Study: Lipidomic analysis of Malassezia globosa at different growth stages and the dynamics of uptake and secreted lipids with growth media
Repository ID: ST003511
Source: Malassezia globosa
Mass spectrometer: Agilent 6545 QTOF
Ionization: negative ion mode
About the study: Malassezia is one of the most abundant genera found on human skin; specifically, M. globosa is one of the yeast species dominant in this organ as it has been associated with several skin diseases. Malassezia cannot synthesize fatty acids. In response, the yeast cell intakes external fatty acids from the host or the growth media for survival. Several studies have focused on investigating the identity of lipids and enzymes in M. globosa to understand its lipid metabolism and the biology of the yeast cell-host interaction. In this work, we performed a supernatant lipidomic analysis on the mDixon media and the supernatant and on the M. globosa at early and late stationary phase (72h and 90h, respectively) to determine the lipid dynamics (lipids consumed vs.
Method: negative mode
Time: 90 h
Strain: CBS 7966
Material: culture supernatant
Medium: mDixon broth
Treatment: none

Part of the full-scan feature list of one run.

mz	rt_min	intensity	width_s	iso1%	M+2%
174.007	8.08	2.7e3	11	-	-
233.009	8.22	2.8e3	3	-	-
202.019	8.23	4.6e3	66	-	-
175.004	8.23	3.5e3	47	-	-
702.534	8.29	1.4e4	4	44	15
203.016	8.43	4.8e3	64	-	-
728.549	8.47	8.6e3	3	59	19
1033.988	8.51	8.2e4	98	-	-
982.989	8.61	3.0e3	7	-	-
283.265	8.68	3.1e4	3	19	3
165.041	8.68	2.9e3	2	-	-
968.005	8.71	3.5e3	77	-	-
982.991	8.77	2.6e3	7	21	-
479.358	8.87	3.9e3	4	-	-
417.323	8.87	2.6e3	4	-	-
165.041	8.88	3.6e3	4	-	-
325.186	8.88	2.7e3	6	-	-
514.326	8.92	2.6e3	5	-	-
1035.993	8.99	3.7e3	194	-	-
147.009	9.00	2.5e3	2	-	-
203.016	9.08	5.4e3	201	-	-
710.539	9.12	4.4e3	4	50	21
1033.988	9.12	8.3e4	103	-	-
730.564	9.48	4.2e3	4	70	18
686.539	9.59	4.0e3	4	49	15
982.990	9.62	3.3e3	79	-	-
686.538	9.92	1.2e4	4	57	13
147.009	10.05	2.5e3	3	-	-
712.554	10.06	8.6e3	4	56	14
645.512	10.13	7.5e3	4	47	10
671.528	10.34	3.8e3	4	47	-
714.570	11.34	3.3e3	4	-	-
233.009	11.48	2.7e3	8	-	-
545.349	11.69	2.8e3	5	-	-
729.618	11.83	7.7e3	8	53	15
931.209	11.88	3.2e3	5	68	-
629.517	12.75	2.0e4	5	46	10
174.007	12.76	3.4e3	5	-	-
656.536	12.90	3.7e3	5	34	-
655.533	12.92	7.9e3	5	-	-
1175.779	13.06	9.4e3	5	83	36
202.019	13.22	4.8e3	45	-	-
205.014	13.52	5.5e3	285	-	-
1027.870	13.88	6.8e3	5	67	26
1033.988	13.88	8.4e4	55	-	-
607.460	14.18	2.7e3	7	-	-
1033.988	15.06	8.0e4	70	-	-
130.996	15.10	9.5e3	294	-	-
131.014	15.14	9.2e3	260	-	-
187.003	15.14	2.9e3	16	-	-
159.009	15.15	1.4e4	528	-	-
103.002	15.15	2.7e3	11	-	-
311.170	15.15	2.6e3	9	34	-
514.326	15.17	5.2e3	162	-	-
339.201	15.17	2.5e3	8	-	-
158.012	15.19	1.1e4	539	-	-
130.017	15.19	6.7e3	158	-	-
204.018	15.19	4.4e3	71	-	-
157.015	15.20	3.6e3	41	-	-
175.003	15.78	4.2e3	120	-	-
982.990	16.12	2.8e3	71	-	-
515.323	16.51	7.3e3	162	-	-
529.465	16.51	6.3e3	6	40	-
233.009	16.52	2.6e3	9	-	-
339.201	16.54	2.9e3	12	24	-
104.997	16.60	2.7e3	2	-	-
727.502	16.65	2.5e3	7	46	30
130.000	16.95	5.6e3	169	-	-
713.623	17.15	2.9e3	7	58	-
531.318	17.55	3.2e3	167	-	-
530.321	17.55	2.7e3	93	-	-
165.041	17.62	2.5e3	6	-	-
143.901	18.00	3.2e3	16	-	-
754.536	18.13	2.5e3	5	-	-
685.546	18.14	3.5e3	7	47	-
755.533	18.14	5.0e3	7	53	-
112.986	18.22	4.7e3	37	-	-
1011.874	18.27	3.5e3	5	55	28
516.324	18.45	3.9e3	21	-	-
165.041	18.47	3.0e3	4	-	-
239.060	18.47	3.4e3	6	-	-
485.317	18.51	3.2e3	54	-	-
325.185	18.79	4.4e3	25	-	-
1011.874	18.93	3.5e3	7	66	-
103.002	19.22	3.1e3	13	-	-
165.041	19.22	2.8e3	5	-	-
239.060	19.23	3.6e3	6	22	-
157.015	19.27	2.5e3	4	-	-
205.014	19.29	3.4e3	8	-	-
461.311	19.47	3.4e3	36	37	-
713.578	19.49	3.9e3	6	54	17
783.565	19.51	4.1e3	6	-	-
515.323	19.55	5.7e3	51	-	-
130.000	19.56	4.1e3	18	-	-
239.060	19.93	3.2e3	6	-	-
165.041	19.93	2.8e3	5	-	-
461.311	20.47	3.3e3	44	-	-
165.041	20.57	3.3e3	4	-	-
219.049	20.57	3.0e3	6	-	-
239.060	20.57	2.9e3	6	22	15
